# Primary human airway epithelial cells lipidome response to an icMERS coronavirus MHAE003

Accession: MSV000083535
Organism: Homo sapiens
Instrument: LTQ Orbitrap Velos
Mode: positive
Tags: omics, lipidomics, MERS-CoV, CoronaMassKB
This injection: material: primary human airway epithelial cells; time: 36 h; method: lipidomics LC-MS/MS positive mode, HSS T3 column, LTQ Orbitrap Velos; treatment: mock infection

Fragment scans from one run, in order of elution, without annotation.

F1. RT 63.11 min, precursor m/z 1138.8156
#m/z,int
534.666,0.28
546.799,0.28
552.617,0.23
635.119,0.33
653.057,0.37
659.496,0.27
662.865,0.25
762.947,0.39
924.597,0.21
977.388,0.22
1001.498,0.22
1023.164,0.40
1078.550,0.38
1103.036,0.22
1118.659,0.25
1120.445,0.32
1121.194,1.00
1122.466,0.44

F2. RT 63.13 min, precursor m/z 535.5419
#m/z,int
181.227,0.03
366.655,0.02
377.693,0.02
393.667,0.02
395.687,0.04
437.696,0.02
461.731,0.03
475.733,0.05
479.510,0.08
485.804,0.03
489.777,0.02
491.743,0.02
493.755,0.07
499.758,0.14
516.762,0.14
517.756,1.00
518.750,0.06

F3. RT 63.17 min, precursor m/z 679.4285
#m/z,int
567.421,0.26
623.504,1.00
624.492,0.02
660.820,0.09
661.842,0.07

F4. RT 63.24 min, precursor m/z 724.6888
#m/z,int
390.471,0.03
508.781,0.02
538.726,0.02
600.800,0.02
622.926,0.04
623.607,0.10
666.878,0.11
667.788,0.07
668.849,0.07
678.260,0.03
679.646,1.00
680.774,0.03
681.727,0.15
690.013,0.06
693.033,0.03
705.942,0.13
706.933,0.37
707.846,0.10

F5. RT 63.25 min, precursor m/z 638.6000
#m/z,int
281.318,0.06
282.346,0.06
283.351,0.08
337.418,0.06
341.422,0.33
412.500,0.06
578.790,0.02
581.859,0.02
582.653,0.04
590.882,0.02
591.837,0.02
592.891,0.02
602.957,0.05
603.732,0.06
604.821,0.30
619.843,0.14
620.857,1.00
621.803,0.09

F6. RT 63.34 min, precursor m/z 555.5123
#m/z,int
173.166,0.28
201.169,1.00
203.223,0.03
219.185,0.07
429.503,0.03
443.445,0.04
457.498,0.05
471.406,0.06
499.515,0.18
500.569,0.03
520.764,0.04
536.738,0.09
537.715,0.24
538.767,0.15

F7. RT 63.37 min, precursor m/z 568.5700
#m/z,int
95.086,0.03
239.237,0.04
240.240,0.03
267.268,0.96
268.271,1.00
269.275,0.13
295.299,0.03
296.300,0.03
296.330,0.06
298.311,0.02
300.326,0.08
301.329,0.04
312.326,0.02
326.305,0.02
532.543,0.07
534.560,0.39
549.580,0.03
550.595,0.03

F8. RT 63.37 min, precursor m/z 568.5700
#m/z,int
532.748,1.00
533.650,0.02
534.756,0.23
549.839,0.03
550.789,0.22
551.818,0.03

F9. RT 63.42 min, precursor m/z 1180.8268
#m/z,int
465.480,0.42
569.659,1.00
570.421,0.64
579.660,0.48
627.034,0.47
662.912,0.70
676.919,0.73
918.005,0.58
939.384,0.45
940.765,0.45
1019.233,0.66
1067.211,0.47
1069.208,0.45
1092.315,0.81
1117.477,0.53
1121.356,0.48
1162.525,0.68
1163.431,0.93

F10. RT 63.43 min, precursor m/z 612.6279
#m/z,int
354.692,0.06
355.337,0.07
356.374,0.13
357.211,0.11
396.467,0.03
454.688,0.04
538.812,0.02
552.843,0.03
554.705,0.03
555.674,0.04
556.625,0.14
566.770,0.02
576.871,0.07
577.821,0.04
578.888,0.19
593.883,0.06
594.860,1.00
595.807,0.08

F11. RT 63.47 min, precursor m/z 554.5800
#m/z,int
201.127,0.63
219.137,0.07
255.231,0.04
265.049,0.02
296.330,0.03
297.332,0.04
300.327,0.03
403.050,0.03
454.397,0.03
468.327,0.02
536.570,0.05
554.583,1.00

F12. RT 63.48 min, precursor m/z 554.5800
#m/z,int
158.151,0.03
173.162,0.25
201.184,1.00
202.037,0.03
217.246,0.03
479.746,0.06
491.824,0.03
498.527,0.06
501.820,0.04
507.831,0.02
518.703,0.07
519.782,0.23
520.832,0.03
535.805,0.09
536.787,0.29
537.746,0.59

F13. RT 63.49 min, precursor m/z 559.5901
#m/z,int
489.692,0.05
501.739,0.13
502.708,0.10
503.699,0.14
522.760,0.48
523.785,0.41
540.775,0.16
541.755,1.00
542.692,0.11

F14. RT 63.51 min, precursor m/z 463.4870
#m/z,int
109.118,0.53
123.126,0.61
139.180,0.23
141.181,0.17
151.199,1.00
153.190,0.18
165.181,0.57
193.193,0.80
194.215,0.28
207.228,0.21
250.312,0.13
253.308,0.21
267.320,0.36
291.350,0.17
295.295,0.41
427.680,0.21
444.701,0.36
446.383,0.58

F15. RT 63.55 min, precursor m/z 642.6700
#m/z,int
264.268,0.03
297.334,0.04
299.318,0.04
300.321,0.03
353.397,0.05
412.414,0.04
413.418,0.12
414.421,0.09
427.434,0.03
437.491,0.03
438.493,0.03
483.496,0.09
484.499,0.09
582.609,0.03
596.624,0.04
623.653,0.04
624.656,0.13
642.668,1.00

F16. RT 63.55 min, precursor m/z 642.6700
#m/z,int
437.683,0.12
438.705,0.07
482.730,0.10
483.721,0.28
484.715,0.17
497.735,0.08
498.719,0.05
511.744,0.04
567.811,0.05
581.857,0.06
582.822,0.06
595.893,0.09
596.869,0.06
606.924,0.04
607.899,0.05
608.960,0.07
623.941,1.00
624.906,1.00

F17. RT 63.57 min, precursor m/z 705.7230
#m/z,int
184.150,0.22
365.447,0.05
366.438,0.06
564.815,0.09
579.749,0.06
645.866,0.10
647.863,0.11
649.052,0.07
649.710,0.31
658.970,0.05
660.051,0.06
660.929,0.05
669.982,0.09
672.916,0.06
673.861,0.16
686.952,0.46
687.912,1.00
688.932,0.18

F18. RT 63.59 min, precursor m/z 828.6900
#m/z,int
184.208,1.00
643.848,0.13
665.058,0.04
667.020,0.05
685.942,0.02
686.976,0.05
687.890,0.43
688.761,0.03
716.295,0.02
741.870,0.02
764.252,0.02
770.013,0.03
771.058,0.03
796.276,0.03
811.026,0.64

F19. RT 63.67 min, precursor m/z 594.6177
#m/z,int
576.871,0.61
577.875,1.00
578.912,0.08

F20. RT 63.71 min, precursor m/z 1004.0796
#m/z,int
375.445,0.07
401.312,0.08
403.437,0.10
417.438,0.16
428.491,0.06
443.455,0.10
445.519,0.11
471.572,0.05
496.711,1.00
508.709,0.83
522.797,0.09
679.891,0.06
942.108,0.05
944.116,0.12
946.186,0.05
969.158,0.05
986.146,0.32
987.113,0.10

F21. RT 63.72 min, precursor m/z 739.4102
#m/z,int
340.084,0.31
364.726,0.11
609.058,0.06
619.797,0.08
637.890,0.05
640.969,0.10
641.822,0.07
676.936,0.05
679.853,0.04
680.821,0.06
681.847,0.05
682.777,0.14
683.713,0.30
695.783,0.05
703.906,0.04
720.923,0.42
721.932,0.69
722.619,1.00

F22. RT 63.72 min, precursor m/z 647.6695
#m/z,int
261.325,0.02
587.904,0.03
591.642,0.11
601.897,0.02
611.887,0.05
615.913,0.02
617.962,0.03
629.769,1.00
630.823,0.08

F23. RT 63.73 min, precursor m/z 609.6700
#m/z,int
281.121,0.06
355.143,0.91
355.799,0.06
371.186,0.05
550.855,0.04
552.839,0.04
553.665,0.09
563.809,0.04
574.874,0.04
577.324,0.08
590.829,0.36
591.818,1.00
592.781,0.40

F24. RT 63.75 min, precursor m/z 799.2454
#m/z,int
184.141,0.92
480.690,0.04
547.606,0.05
560.641,0.07
632.740,0.05
658.934,1.00
659.803,0.60
670.378,0.06
740.003,0.06
740.924,0.08
742.070,0.13
742.979,0.13
744.035,0.06
758.976,0.05
763.973,0.05
781.974,0.92
783.043,0.27
784.017,0.04

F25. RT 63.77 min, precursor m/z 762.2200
#m/z,int
149.045,0.17
167.055,0.06
184.073,1.00
185.077,0.13
221.084,0.06
225.043,0.05
281.051,0.05
283.048,0.07
299.062,0.12
300.062,0.07
301.058,0.15
346.974,0.05
357.067,0.05
359.030,0.05
360.028,0.05
361.026,0.13
362.026,0.05
417.034,0.05

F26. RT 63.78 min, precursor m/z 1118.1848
#m/z,int
497.947,0.03
515.764,0.02
532.651,0.02
540.694,0.02
542.556,0.02
544.660,0.02
557.594,0.02
558.705,0.07
614.857,0.20
616.949,0.04
622.918,0.89
623.933,1.00
624.901,0.05
632.857,0.24
795.184,0.04
957.070,0.13
1101.189,0.08
1102.113,0.03

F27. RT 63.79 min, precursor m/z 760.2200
#m/z,int
149.045,0.87
167.055,0.30
184.073,0.90
221.084,0.43
225.043,0.38
239.094,0.25
281.051,0.60
283.048,0.25
299.061,1.00
300.061,0.39
301.058,0.50
355.069,0.32
357.068,0.29
359.028,0.60
360.029,0.31
361.025,0.50
415.036,0.29
417.033,0.39

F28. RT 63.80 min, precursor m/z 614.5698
#m/z,int
118.122,0.07
204.102,0.03
292.300,0.06
356.352,0.03
357.354,0.03
385.387,0.04
399.402,0.03
496.545,0.19
497.548,1.00
502.355,0.02
551.595,0.08
558.414,0.11

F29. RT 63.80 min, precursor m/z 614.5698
#m/z,int
313.322,0.06
496.715,0.35
497.702,1.00
498.537,0.03
551.789,0.13
557.659,0.02
558.630,0.10
579.796,0.12
595.832,0.12
596.861,0.10
597.703,0.06

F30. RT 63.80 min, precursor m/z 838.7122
#m/z,int
120.966,0.04
146.981,0.23
184.073,0.36
207.998,0.21
496.540,0.02
497.541,0.03
615.631,0.02
631.564,0.04
633.645,0.03
654.614,0.13
655.619,1.00
773.540,0.07
778.603,0.02
779.612,0.41
